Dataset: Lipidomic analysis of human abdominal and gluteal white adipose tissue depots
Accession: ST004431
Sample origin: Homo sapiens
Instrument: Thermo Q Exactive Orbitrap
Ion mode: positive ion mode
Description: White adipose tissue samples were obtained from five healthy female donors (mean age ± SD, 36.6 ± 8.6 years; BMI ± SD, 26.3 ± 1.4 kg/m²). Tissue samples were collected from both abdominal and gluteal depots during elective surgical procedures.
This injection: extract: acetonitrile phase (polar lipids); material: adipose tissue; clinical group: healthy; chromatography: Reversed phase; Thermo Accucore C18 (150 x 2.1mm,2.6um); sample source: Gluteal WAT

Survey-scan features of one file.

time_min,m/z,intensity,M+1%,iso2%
10.56,294.9392,1.3e5,-,-
10.56,672.5419,1.1e5,-,-
10.56,556.8605,1.0e5,-,-
10.60,739.5747,4.0e5,-,-
10.60,546.4872,3.0e5,-,-
10.60,884.5749,2.0e5,-,-
10.60,533.4553,2.0e5,-,-
10.60,522.3854,1.7e5,-,-
10.60,352.2463,1.3e5,-,-
10.60,280.1628,1.3e5,-,-
10.60,294.2408,1.2e5,-,-
10.60,642.5320,1.2e5,-,-
10.65,780.6321,5.3e5,42,22
10.65,768.6637,3.8e5,-,-
10.65,659.2885,2.0e5,-,-
10.65,842.6050,1.7e5,-,-
10.65,528.5000,1.4e5,-,-
10.65,420.3197,8.4e4,-,-
10.69,561.4502,4.9e5,-,-
10.69,858.5596,4.4e5,46,-
10.69,862.4926,2.8e5,-,-
10.69,556.4945,1.6e5,-,-
10.69,850.5399,1.3e5,-,-
10.69,511.4730,1.2e5,-,-
10.69,370.1289,8.7e4,-,-
10.74,583.5113,3.5e5,-,-
10.74,502.2941,3.0e5,-,-
10.74,714.5395,2.7e5,-,-
10.74,765.0582,2.2e5,-,-
10.74,900.5315,1.8e5,-,-
10.74,704.5218,1.8e5,-,-
10.74,576.4971,1.7e5,-,-
10.74,638.6101,1.6e5,-,-
10.74,763.5471,1.5e5,-,-
10.74,950.8014,1.5e5,-,-
10.74,535.4339,1.3e5,-,-
10.74,714.4713,1.3e5,-,-
10.74,786.0627,1.2e5,-,-
10.74,257.1000,9.5e4,-,-
10.74,342.3736,9.3e4,-,-
10.74,388.3424,9.2e4,-,-
10.78,721.5087,5.2e5,-,-
10.78,587.4658,5.1e5,47,-
10.78,605.5512,5.0e5,-,-
10.78,742.6305,4.9e5,-,-
10.78,741.5617,4.8e5,-,-
10.78,600.5210,4.6e5,54,-
10.78,856.5061,4.2e5,60,-
10.78,593.4190,4.2e5,29,-
10.78,607.3917,4.2e5,-,-
10.78,343.2958,3.5e5,-,-
10.78,1040.6959,2.9e5,-,-
10.78,904.4663,2.8e5,-,-
10.78,383.3161,2.1e5,-,-
10.78,753.4243,2.0e5,-,-
10.78,826.4513,1.7e5,-,-
10.78,255.2322,1.3e5,-,-
10.78,288.2537,1.3e5,-,-
10.78,474.3799,1.2e5,-,-
10.78,255.1593,1.2e5,-,-
10.78,285.2063,1.2e5,-,-
10.78,603.4396,1.2e5,-,-
10.78,821.5861,1.1e5,-,-
10.78,377.3264,7.6e4,-,-
10.82,668.6198,5.2e5,38,-
10.82,806.6064,2.9e5,-,-
10.82,857.5873,2.3e5,-,-
10.82,685.4869,2.0e5,-,-
10.82,853.4675,1.8e5,-,-
10.82,924.4946,1.5e5,-,-
10.82,892.7946,1.4e5,-,-
10.82,670.5627,1.1e5,-,-
10.82,388.2547,1.1e5,-,-
10.87,494.4943,2.4e5,-,-
10.87,562.4528,2.1e5,-,-
10.87,265.1801,1.1e5,-,-
10.91,582.5110,3.1e5,-,-
10.91,468.4785,2.6e5,-,-
10.91,547.4728,2.2e5,-,-
10.91,352.8982,1.5e5,-,-
10.91,447.9049,1.3e5,-,-
10.91,537.3571,1.1e5,-,-
10.96,838.4957,1.8e5,-,-
10.96,425.2154,1.2e5,-,-
10.96,682.3654,1.0e5,-,-
10.96,415.2733,1.0e5,-,-
10.96,368.8834,1.0e5,-,-
11.00,608.5259,5.2e5,47,-
11.00,770.5077,4.8e5,57,-
11.00,834.5599,3.1e5,-,-
11.00,469.3300,1.1e5,-,-
11.00,311.2581,9.4e4,-,-
11.05,893.5641,4.4e5,-,-
11.05,812.4789,3.8e5,-,-
11.05,725.5594,3.4e5,-,-
11.05,744.6610,2.5e5,-,-
11.05,385.2101,1.1e5,-,-
11.05,299.1107,1.0e5,-,-
11.05,268.2122,8.9e4,-,-
11.05,483.3419,7.5e4,-,-
11.09,730.5391,3.4e5,52,-
11.09,788.0793,3.2e5,-,-
11.09,787.0718,3.1e5,-,-
11.09,800.0781,2.1e5,-,-
11.09,659.4824,1.4e5,-,-
11.09,955.7604,1.2e5,-,-
11.13,785.0860,5.8e5,-,-
11.13,908.5171,2.8e5,-,-
11.13,775.0731,2.7e5,-,-
11.13,1175.3660,2.5e5,-,-
11.13,774.0643,1.6e5,-,-
11.13,273.2623,1.4e5,-,-
11.18,550.2182,4.4e5,43,-
11.18,820.5821,4.2e5,76,-
11.18,817.0622,4.0e5,-,-
11.18,773.0794,3.8e5,-,-
11.18,1162.8603,3.3e5,-,-
11.18,880.5371,3.2e5,-,-
11.18,598.5052,2.0e5,-,-
11.18,782.0605,2.0e5,-,-
11.22,848.5581,6.1e5,46,-
11.22,759.0728,5.3e5,-,-
11.22,634.5415,4.5e5,44,-
11.22,795.0694,4.1e5,-,-
11.22,783.6365,3.2e5,53,-
11.22,902.5196,2.3e5,59,-
11.22,935.5317,1.9e5,-,-
11.22,1054.5202,1.8e5,-,-
11.22,460.3640,1.0e5,-,-
11.27,858.6001,3.8e5,53,-
11.27,917.5619,2.7e5,-,-
11.27,986.5283,2.7e5,58,-
11.27,996.7526,2.1e5,71,-
11.27,735.6427,1.9e5,-,-
11.27,890.5423,1.5e5,-,-
11.27,824.7696,9.6e4,-,-
11.27,390.3217,9.6e4,-,-
11.31,774.5407,4.5e5,56,-
11.31,810.6619,3.9e5,51,-
11.31,773.5286,3.9e5,-,-
11.31,970.7361,2.6e5,85,-
11.31,353.2688,1.0e5,-,-
11.31,656.5481,9.5e4,-,-
11.36,758.6019,6.3e5,43,-
11.36,770.5104,5.3e5,42,-
11.36,577.4458,1.6e5,-,-
11.36,615.4572,1.5e5,-,-
11.36,461.3285,1.4e5,-,-
11.40,639.4972,2.2e5,-,-
11.40,924.4959,1.5e5,-,-
11.44,809.6502,6.1e5,-,-
11.44,736.5282,2.8e5,-,-
11.44,613.4805,2.7e5,-,-
11.44,804.5842,2.6e5,49,-
11.44,577.5191,1.5e5,-,-
11.44,369.4293,1.2e5,-,-
11.49,706.5746,6.3e5,41,-
11.49,762.5028,4.8e5,37,-
11.49,688.5275,3.4e5,-,-
11.49,781.0865,2.2e5,-,-
11.49,550.6299,1.6e5,-,-
11.49,830.4908,1.3e5,-,-
11.49,934.5260,1.2e5,-,-
11.49,474.3801,1.0e5,-,-
11.49,304.1545,9.7e4,-,-
11.49,1080.5318,9.4e4,-,-
11.53,944.5599,6.4e5,54,-
11.53,880.5076,3.7e5,63,-
11.53,786.4831,3.3e5,-,-
11.53,1012.5420,2.4e5,-,-
11.53,906.5518,1.9e5,-,-
11.53,825.6171,1.6e5,-,-
11.53,786.7422,1.5e5,-,-
11.53,848.7676,1.1e5,-,-
11.53,502.4114,1.0e5,-,-
11.58,822.6342,4.0e5,51,-
11.58,948.4931,2.1e5,-,-
11.58,937.7506,1.8e5,-,-
11.62,686.5590,2.6e5,-,-
11.62,839.6321,2.3e5,-,-
11.62,658.5422,1.7e5,-,-
11.62,846.7542,1.1e5,-,-
11.67,663.4949,1.9e5,-,-
11.67,550.4180,1.2e5,-,-
11.67,898.7858,1.1e5,-,-
11.71,796.5265,3.4e5,-,-
11.71,493.3511,2.2e5,-,-
11.71,575.4668,9.5e4,-,-
11.71,363.2936,8.9e4,-,-
11.76,591.4611,1.6e5,-,-
11.76,586.5043,1.3e5,-,-
11.76,872.7691,1.2e5,-,-
11.76,417.3020,9.7e4,-,-
11.76,268.2123,9.3e4,-,-
11.76,411.1730,7.6e4,-,-
11.80,856.5077,3.9e5,43,-
11.80,902.5861,2.5e5,53,-
11.80,924.4950,1.6e5,-,-
11.80,846.4756,1.3e5,-,-
11.80,637.4694,1.0e5,-,-
